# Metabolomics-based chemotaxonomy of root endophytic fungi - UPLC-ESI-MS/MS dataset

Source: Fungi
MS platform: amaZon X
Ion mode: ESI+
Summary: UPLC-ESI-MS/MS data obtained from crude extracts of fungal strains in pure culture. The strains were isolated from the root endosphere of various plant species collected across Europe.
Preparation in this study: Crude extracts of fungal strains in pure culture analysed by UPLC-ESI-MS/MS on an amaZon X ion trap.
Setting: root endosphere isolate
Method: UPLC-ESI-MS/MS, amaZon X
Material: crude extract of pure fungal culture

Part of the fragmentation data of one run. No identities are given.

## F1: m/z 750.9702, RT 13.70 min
470.318	46
476.995	26
494.206	41
570.459	35
575.481	24
590.246	30
591.040	24
614.431	27
615.383	29
709.369	100
710.356	52
732.538	30
733.473	36
748.445	24

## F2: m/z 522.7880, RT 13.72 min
211.053	17
227.115	28
270.258	100
271.186	45
297.740	15
298.217	90
299.275	23
420.897	15
433.983	26
460.515	20
481.565	17
502.116	18
503.219	23
505.222	43

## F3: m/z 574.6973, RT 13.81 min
259.138	14
276.174	14
277.127	9
280.112	26
281.113	4
336.126	6
376.201	10
394.105	8
510.400	5
526.454	9
538.410	50
539.402	22
556.422	100
557.410	36

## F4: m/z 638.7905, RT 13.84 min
260.011	50
284.132	45
311.094	100
312.048	41
357.005	61
381.125	58
464.085	43
505.178	45
521.316	44
553.138	39
558.281	38
593.385	39
598.210	70
636.472	68

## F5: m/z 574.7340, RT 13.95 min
259.145	20
276.095	34
276.995	22
280.105	22
355.022	27
394.056	22
511.443	18
526.494	45
532.962	27
538.408	86
539.442	18
554.472	31
556.433	100
557.452	80

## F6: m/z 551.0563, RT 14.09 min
298.218	100
299.173	28
433.178	11
452.366	11
461.960	10
486.178	10
487.053	23
490.337	23
514.459	20
522.834	14
530.960	10
531.306	16
534.527	11
535.217	20

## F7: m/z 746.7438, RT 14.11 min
296.084	38
378.073	100
465.148	47
482.210	35
561.272	47
603.352	70
604.240	58
665.381	50
677.190	42
689.470	56
699.320	41
700.174	70
701.741	39
702.380	76

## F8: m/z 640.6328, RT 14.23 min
265.094	7
297.150	6
341.068	10
371.019	18
385.178	9
385.872	5
471.928	4
491.275	4
535.239	10
580.294	4
622.818	7
623.372	100
624.051	11
624.364	25

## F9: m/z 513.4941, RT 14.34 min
251.115	44
274.084	78
302.085	25
326.990	98
349.991	43
429.924	24
430.838	25
431.902	34
435.022	31
466.210	28
494.396	24
494.967	83
495.258	48
496.267	100

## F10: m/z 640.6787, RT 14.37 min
271.053	15
297.053	13
378.834	12
384.726	13
396.084	22
409.085	25
411.241	13
439.272	13
580.382	14
595.273	11
620.056	17
621.335	14
623.358	100
638.443	11

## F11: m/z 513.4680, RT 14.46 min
213.990	21
255.990	24
292.928	49
298.990	24
314.947	94
327.083	36
328.053	28
429.870	100
442.991	44
453.092	64
466.928	29
495.038	94
496.052	78
497.209	34

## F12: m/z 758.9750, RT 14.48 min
236.040	10
478.254	100
479.263	25
480.234	99
481.236	23
496.213	39
497.239	11
498.231	45
499.267	7

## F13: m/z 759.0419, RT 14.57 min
236.025	5
473.960	3
478.185	79
479.144	29
480.218	100
481.323	27
482.213	5
496.172	44
497.142	12
498.217	42
499.121	6
499.387	4
658.803	3
669.342	3

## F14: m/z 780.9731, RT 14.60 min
416.053	2
417.192	5
583.490	2
677.388	2
693.488	100
694.460	51
695.460	19
706.520	3
707.487	4
722.416	5
722.606	2
723.554	3
762.682	2

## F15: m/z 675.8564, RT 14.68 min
252.897	6
284.961	11
329.033	11
335.949	12
388.987	70
390.962	6
391.959	6
418.968	31
419.915	8
541.244	100
542.253	28
655.306	9
656.304	7
657.374	48

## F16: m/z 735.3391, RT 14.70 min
385.131	26
386.147	7
501.234	66
502.207	25
519.206	68
520.212	20
520.896	5
533.127	5
533.833	6
635.352	6
652.680	8
653.378	100
654.309	39
655.318	12

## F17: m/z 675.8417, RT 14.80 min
218.019	47
332.961	35
335.933	100
350.036	67
388.889	28
395.053	29
418.961	96
452.084	33
518.147	30
541.219	52
541.429	32
549.210	34
555.426	45
673.342	57

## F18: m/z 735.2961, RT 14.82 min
261.866	22
388.116	26
456.184	19
457.152	21
501.191	51
502.245	82
515.209	19
552.022	22
653.772	19
653.995	33
654.357	100
654.519	32
711.804	33
716.398	54

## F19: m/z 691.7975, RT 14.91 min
212.022	23
349.998	56
377.866	31
391.021	39
504.033	55
549.334	27
551.310	23
563.294	77
577.265	100
646.366	26
674.334	28
685.469	26
686.407	86
687.376	28

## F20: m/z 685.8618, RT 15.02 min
213.940	100
239.177	16
430.743	32
441.991	19
496.141	8
522.116	27
574.115	38
638.335	79
640.371	25
667.522	21
668.616	33
669.289	69
683.295	59
684.335	42

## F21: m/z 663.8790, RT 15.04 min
495.135	38
496.200	17
551.239	100
552.232	37
607.291	98
608.285	26

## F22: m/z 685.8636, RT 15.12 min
341.084	43
429.104	44
464.085	76
611.407	40
616.562	42
627.397	70
639.998	43
640.277	100
649.418	43
666.870	41
667.520	48
668.286	67
669.424	41
682.388	50

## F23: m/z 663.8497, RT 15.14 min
495.173	32
496.184	21
551.235	91
552.181	35
607.344	100
608.261	30

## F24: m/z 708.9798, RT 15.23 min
551.325	3
552.289	3
607.352	35
608.313	21
663.419	100
664.351	40
691.408	3

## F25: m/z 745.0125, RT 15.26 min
484.169	3
607.323	22
608.249	8
623.553	3
641.303	2
663.384	100
663.896	3
664.352	40
665.403	8
666.335	2
675.306	2
676.325	6

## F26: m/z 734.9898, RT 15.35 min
236.020	23
237.023	4
369.114	3
412.336	2
456.221	100
457.202	24
458.279	3
474.238	44
475.224	9
478.206	51
479.187	18
480.217	5
496.208	14
653.387	4

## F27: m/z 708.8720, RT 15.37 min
452.210	2
551.286	4
552.147	2
607.282	28
608.312	16
662.672	2
663.390	100
664.365	38

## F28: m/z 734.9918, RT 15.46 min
236.025	12
456.218	100
457.272	21
458.184	5
474.240	43
475.182	9
478.196	48
479.201	5
496.208	20
497.191	5
554.331	7
555.343	8
572.327	21
573.280	9

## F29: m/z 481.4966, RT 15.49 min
325.042	19
325.876	3
355.011	100
356.042	17
453.000	3
453.336	2
465.088	2

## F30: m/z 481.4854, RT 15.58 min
226.882	11
229.928	6
240.084	10
270.179	8
283.071	11
313.052	6
324.961	24
341.022	4
355.014	100
356.149	10
453.084	19
462.084	18
463.335	4
465.241	7
